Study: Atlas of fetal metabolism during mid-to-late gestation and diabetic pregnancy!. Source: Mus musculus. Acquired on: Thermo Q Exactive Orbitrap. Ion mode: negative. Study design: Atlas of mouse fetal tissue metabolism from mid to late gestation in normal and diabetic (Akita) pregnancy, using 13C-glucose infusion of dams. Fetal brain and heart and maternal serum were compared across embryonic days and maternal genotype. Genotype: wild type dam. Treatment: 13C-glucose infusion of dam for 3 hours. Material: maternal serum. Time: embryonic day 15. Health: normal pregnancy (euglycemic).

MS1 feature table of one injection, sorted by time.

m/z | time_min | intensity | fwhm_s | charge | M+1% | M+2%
885.5464 | 1.39 | 2.2e6 | 20 | 1 | 54 | 18
971.5691 | 1.39 | 9.1e5 | 15 | 1 | 60 | -
465.3023 | 1.39 | 7.7e5 | 20 | - | - | -
866.5520 | 1.44 | 5.9e6 | 28 | 1 | 50 | 27
697.2885 | 1.44 | 3.9e6 | 20 | 1 | 35 | 10
653.2985 | 1.44 | 2.0e6 | 23 | 1 | 29 | -
485.3878 | 1.44 | 1.1e6 | 28 | - | - | -
762.5054 | 1.44 | 8.3e5 | 23 | 1 | 57 | -
485.2802 | 1.49 | 2.9e8 | 25 | 1 | 31 | 5
547.2805 | 1.49 | 8.6e7 | 25 | 1 | 33 | 6
325.1828 | 1.49 | 6.7e6 | 25 | 1 | 22 | -
818.5522 | 1.49 | 2.9e6 | 36 | 1 | 50 | 23
339.1983 | 1.49 | 2.4e6 | 28 | 1 | 22 | -
842.5521 | 1.49 | 1.8e6 | 33 | 1 | 58 | 26
265.1472 | 1.49 | 1.5e6 | 22 | - | - | -
484.9963 | 1.49 | 1.4e6 | 31 | 1 | 30 | -
894.5829 | 1.49 | 1.4e6 | 33 | 1 | 62 | 17
329.2475 | 1.49 | 1.0e6 | 25 | - | - | -
870.5835 | 1.49 | 8.9e5 | 39 | 1 | 65 | -
846.5831 | 1.49 | 7.4e5 | 36 | 1 | 42 | -
121.3208 | 1.49 | 7.2e5 | 25 | - | - | -
307.2634 | 1.49 | 6.7e5 | 25 | - | - | -
309.2784 | 1.49 | 6.7e5 | 19 | - | - | -
469.2474 | 1.49 | 6.2e5 | 25 | - | - | -
279.1078 | 1.49 | 6.2e5 | 30 | - | - | -
298.9415 | 1.49 | 5.9e5 | 16 | - | - | -
281.1239 | 1.49 | 5.2e5 | 22 | - | - | -
283.1363 | 1.49 | 4.9e5 | 25 | - | - | -
255.2318 | 1.53 | 2.4e8 | 25 | 1 | 17 | 1
279.2319 | 1.53 | 1.1e8 | 25 | 1 | 20 | 2
281.2475 | 1.53 | 8.1e7 | 25 | 1 | 19 | -
283.2630 | 1.53 | 7.2e7 | 25 | 1 | 21 | 2
277.2162 | 1.53 | 1.1e7 | 19 | 1 | 16 | 7
327.2314 | 1.53 | 7.7e6 | 22 | 1 | 24 | -
447.1324 | 1.53 | 7.4e6 | 22 | 1 | 20 | -
311.1674 | 1.53 | 7.2e6 | 22 | 1 | 16 | 5
303.2317 | 1.53 | 3.0e6 | 22 | 1 | 20 | -
297.1516 | 1.53 | 2.4e6 | 22 | 1 | 17 | -
321.1725 | 1.53 | 2.0e6 | 22 | 1 | 13 | -
485.3992 | 1.53 | 1.5e6 | 17 | 1 | 30 | -
280.1356 | 1.53 | 1.3e6 | 28 | - | - | -
470.2550 | 1.53 | 1.1e6 | 25 | 1 | 30 | -
251.2003 | 1.53 | 9.9e5 | 19 | - | - | -
280.3842 | 1.53 | 8.6e5 | 30 | - | - | -
298.2372 | 1.53 | 8.2e5 | 25 | - | - | -
485.2333 | 1.53 | 8.0e5 | 25 | 3 | 100 | -
301.2156 | 1.53 | 7.6e5 | 25 | - | - | -
305.2470 | 1.53 | 6.5e5 | 25 | - | - | -
227.1083 | 1.53 | 6.5e5 | 19 | - | - | -
275.2004 | 1.53 | 5.2e5 | 22 | - | - | -
227.2004 | 1.58 | 1.2e8 | 22 | 1 | 14 | 1
253.2162 | 1.58 | 2.2e7 | 22 | 1 | 18 | 6
449.1482 | 1.58 | 7.2e6 | 22 | 1 | 21 | 5
342.2635 | 1.58 | 3.2e6 | 30 | 1 | 25 | -
241.2161 | 1.58 | 2.0e6 | 25 | 1 | 19 | -
255.1893 | 1.58 | 1.9e6 | 14 | 1 | 17 | -
239.1641 | 1.58 | 1.8e6 | 16 | - | - | -
269.2477 | 1.58 | 1.7e6 | 28 | 1 | 17 | -
241.1798 | 1.58 | 1.5e6 | 19 | 1 | 16 | -
485.1639 | 1.58 | 1.4e6 | 34 | 1 | 36 | -
225.1846 | 1.58 | 1.3e6 | 19 | - | - | -
308.2945 | 1.58 | 1.1e6 | 33 | 1 | 25 | -
485.4061 | 1.58 | 8.9e5 | 28 | 1 | 52 | -
279.1810 | 1.58 | 7.7e5 | 25 | - | - | -
280.2936 | 1.58 | 6.2e5 | 30 | - | - | -
269.2112 | 1.58 | 6.2e5 | 27 | - | - | -
70.0659 | 1.58 | 6.0e5 | 30 | - | - | -
249.1846 | 1.58 | 5.8e5 | 22 | - | - | -
239.2003 | 1.58 | 5.6e5 | 19 | - | - | -
278.1979 | 1.58 | 5.4e5 | 27 | - | - | -
279.3569 | 1.58 | 5.4e5 | 27 | - | - | -
278.3010 | 1.58 | 5.3e5 | 19 | - | - | -
283.2105 | 1.58 | 5.0e5 | 31 | - | - | -
344.1522 | 1.58 | 4.8e5 | 19 | - | - | -
280.2634 | 1.62 | 2.7e8 | 30 | 1 | 20 | 2
278.2479 | 1.62 | 7.2e7 | 30 | 1 | 19 | 2
254.2479 | 1.62 | 1.8e7 | 27 | 1 | 18 | 1
385.1770 | 1.62 | 5.2e6 | 25 | 1 | 20 | 5
292.2270 | 1.62 | 4.1e6 | 30 | 1 | 21 | -
296.2581 | 1.62 | 3.5e6 | 25 | 1 | 21 | -
205.1583 | 1.62 | 3.4e6 | 30 | 1 | 15 | -
199.1689 | 1.62 | 2.7e6 | 22 | 1 | 12 | -
324.2528 | 1.62 | 2.0e6 | 30 | 1 | 26 | -
265.1070 | 1.62 | 2.0e6 | 25 | 1 | 18 | 9
293.0112 | 1.62 | 2.0e6 | 22 | 1 | 17 | -
294.2423 | 1.62 | 1.4e6 | 25 | 1 | 24 | -
255.3409 | 1.62 | 1.4e6 | 27 | 1 | 14 | -
267.2319 | 1.62 | 1.2e6 | 25 | - | - | -
340.2479 | 1.62 | 1.1e6 | 27 | 1 | 29 | -
237.1485 | 1.62 | 1.0e6 | 16 | - | - | -
269.1386 | 1.62 | 1.0e6 | 22 | - | - | -
197.1532 | 1.62 | 9.3e5 | 16 | - | - | -
185.1532 | 1.62 | 7.4e5 | 19 | - | - | -
248.0789 | 1.62 | 6.6e5 | 25 | - | - | -
209.1169 | 1.62 | 6.5e5 | 14 | - | - | -
271.2267 | 1.62 | 6.5e5 | 22 | - | - | -
213.1846 | 1.62 | 6.2e5 | 22 | - | - | -
322.2376 | 1.62 | 5.6e5 | 27 | - | - | -
281.3003 | 1.62 | 5.5e5 | 22 | - | - | -
297.2420 | 1.62 | 5.5e5 | 25 | - | - | -
223.1690 | 1.62 | 5.3e5 | 16 | - | - | -
255.1776 | 1.62 | 4.7e5 | 22 | - | - | -
251.1278 | 1.62 | 4.6e5 | 22 | - | - | -
314.2688 | 1.67 | 5.8e6 | 25 | 1 | 19 | -
204.0804 | 1.67 | 3.5e6 | 19 | 1 | 16 | -
310.2376 | 1.67 | 3.1e6 | 27 | 1 | 20 | -
628.3229 | 1.67 | 2.6e6 | 27 | 1 | 31 | 9
280.2116 | 1.67 | 2.1e6 | 33 | 1 | 18 | -
226.2163 | 1.67 | 2.1e6 | 25 | 1 | 18 | -
355.1664 | 1.67 | 1.9e6 | 25 | 1 | 25 | -
385.1641 | 1.67 | 1.8e6 | 25 | 1 | 24 | -
218.0962 | 1.67 | 1.8e6 | 17 | 1 | 18 | -
171.1375 | 1.67 | 1.8e6 | 17 | - | - | -
401.1586 | 1.67 | 1.7e6 | 22 | 1 | 21 | -
282.2790 | 1.67 | 1.6e6 | 33 | - | - | -
253.1436 | 1.67 | 1.4e6 | 17 | - | - | -
280.1407 | 1.67 | 1.3e6 | 39 | 1 | 15 | -
308.2219 | 1.67 | 1.3e6 | 22 | - | - | -
211.1325 | 1.67 | 1.2e6 | 19 | - | - | -
213.1482 | 1.67 | 1.1e6 | 19 | - | - | -
227.2353 | 1.67 | 6.1e5 | 27 | - | - | -
412.1875 | 1.67 | 5.6e5 | 30 | - | - | -
203.0725 | 1.67 | 4.9e5 | 14 | - | - | -
417.1538 | 1.72 | 8.9e6 | 22 | 1 | 24 | 5
157.1217 | 1.72 | 7.4e6 | 17 | 1 | 10 | -
584.3542 | 1.72 | 6.9e6 | 27 | 1 | 35 | 7
312.2532 | 1.72 | 4.9e6 | 25 | 1 | 23 | -
280.3880 | 1.72 | 1.7e6 | 25 | - | - | -
524.2755 | 1.72 | 1.5e6 | 27 | 1 | 37 | 11
280.3186 | 1.72 | 1.4e6 | 25 | - | - | -
582.3393 | 1.72 | 1.0e6 | 28 | 1 | 34 | -
198.1848 | 1.72 | 9.0e5 | 19 | - | - | -
276.2324 | 1.72 | 8.3e5 | 27 | - | - | -
480.3076 | 1.72 | 7.7e5 | 30 | 1 | 35 | -
326.2321 | 1.72 | 7.3e5 | 25 | - | - | -
169.1218 | 1.72 | 4.9e5 | 19 | - | - | -
556.3229 | 1.76 | 1.7e7 | 25 | 1 | 31 | 7
580.3230 | 1.76 | 4.3e6 | 25 | 1 | 38 | -
328.2480 | 1.76 | 2.7e6 | 19 | - | - | -
155.1061 | 1.76 | 2.2e6 | 19 | - | - | -
604.3229 | 1.76 | 2.0e6 | 27 | 1 | 32 | -
452.2762 | 1.76 | 1.8e6 | 25 | 1 | 27 | -
321.0421 | 1.76 | 9.5e5 | 19 | - | - | -
409.2341 | 1.76 | 8.5e5 | 25 | 1 | 30 | -
199.0056 | 1.81 | 1.0e7 | 19 | 1 | 9 | 5
143.1061 | 1.81 | 6.5e6 | 16 | 1 | 8 | -
233.0754 | 1.81 | 5.2e6 | 16 | 2 | 20 | -
148.9509 | 1.81 | 4.0e6 | 19 | - | - | -
467.1581 | 1.81 | 1.2e6 | 14 | - | - | -
361.2005 | 1.85 | 8.0e6 | 16 | 1 | 24 | 3
239.1752 | 1.85 | 5.0e6 | 14 | 1 | 13 | -
170.1171 | 1.85 | 2.5e6 | 19 | 1 | 9 | -
345.2055 | 1.85 | 2.0e6 | 19 | 1 | 20 | -
431.1330 | 1.85 | 1.3e6 | 16 | 1 | 23 | -
280.3111 | 1.85 | 1.2e6 | 22 | - | - | -
255.2729 | 1.85 | 7.1e5 | 30 | - | - | -
359.1850 | 1.85 | 6.5e5 | 19 | - | - | -
232.0675 | 1.85 | 6.0e5 | 17 | - | - | -
343.1898 | 1.85 | 5.7e5 | 19 | - | - | -
415.1382 | 1.85 | 4.8e5 | 25 | - | - | -
187.0055 | 1.90 | 1.4e7 | 14 | 1 | 7 | 4
129.0904 | 1.90 | 6.3e6 | 11 | 1 | 6 | -
377.2680 | 1.90 | 2.3e6 | 14 | 1 | 23 | -
227.1753 | 1.90 | 1.7e6 | 14 | - | - | -
514.2821 | 1.90 | 9.8e5 | 11 | 1 | 26 | -
159.1010 | 1.90 | 6.7e5 | 14 | - | - | -
141.0904 | 1.90 | 6.4e5 | 17 | - | - | -
156.0261 | 1.90 | 6.3e5 | 11 | - | - | -
190.1434 | 1.95 | 1.4e7 | 11 | 1 | 10 | -
172.1327 | 1.95 | 8.7e5 | 8 | - | - | -
164.9764 | 1.95 | 7.1e5 | 14 | - | - | -
300.1805 | 1.95 | 6.7e5 | 8 | - | - | -
213.1594 | 1.95 | 6.2e5 | 11 | - | - | -
283.1905 | 1.95 | 6.1e5 | 14 | - | - | -
153.0176 | 1.95 | 6.0e5 | 11 | - | - | -
347.2212 | 1.95 | 6.0e5 | 14 | - | - | -
171.1011 | 1.95 | 5.6e5 | 19 | - | - | -
226.1435 | 1.95 | 4.8e5 | 28 | - | - | -
199.1437 | 1.99 | 3.2e7 | 11 | 1 | 10 | -
115.0748 | 1.99 | 2.8e7 | 11 | 1 | 6 | -
129.0541 | 1.99 | 2.6e7 | 11 | - | - | -
135.0435 | 1.99 | 2.0e7 | 23 | 1 | 8 | -
112.9840 | 1.99 | 8.4e6 | 17 | - | - | -
407.2785 | 1.99 | 4.3e6 | 11 | 1 | 25 | -
275.0678 | 1.99 | 4.0e6 | 8 | 1 | 10 | -
254.1151 | 1.99 | 3.6e6 | 11 | - | - | -
204.0652 | 1.99 | 2.6e6 | 8 | - | - | -
172.0963 | 1.99 | 2.2e6 | 11 | - | - | -
181.1331 | 1.99 | 2.2e6 | 8 | - | - | -
393.2631 | 1.99 | 2.1e6 | 8 | - | - | -
149.0591 | 1.99 | 1.4e6 | 8 | - | - | -
685.4320 | 1.99 | 1.4e6 | 8 | 1 | 41 | -
170.0807 | 1.99 | 1.1e6 | 8 | - | - | -
158.1170 | 1.99 | 7.7e5 | 8 | - | - | -
257.1745 | 1.99 | 6.2e5 | 11 | - | - | -
378.2399 | 1.99 | 6.1e5 | 14 | - | - | -
200.1278 | 1.99 | 5.6e5 | 25 | - | - | -
283.1178 | 1.99 | 5.0e5 | 8 | - | - | -
103.0384 | 2.09 | 7.0e5 | 30 | - | - | -
172.9898 | 2.14 | 4.1e7 | 24 | 1 | 7 | 4
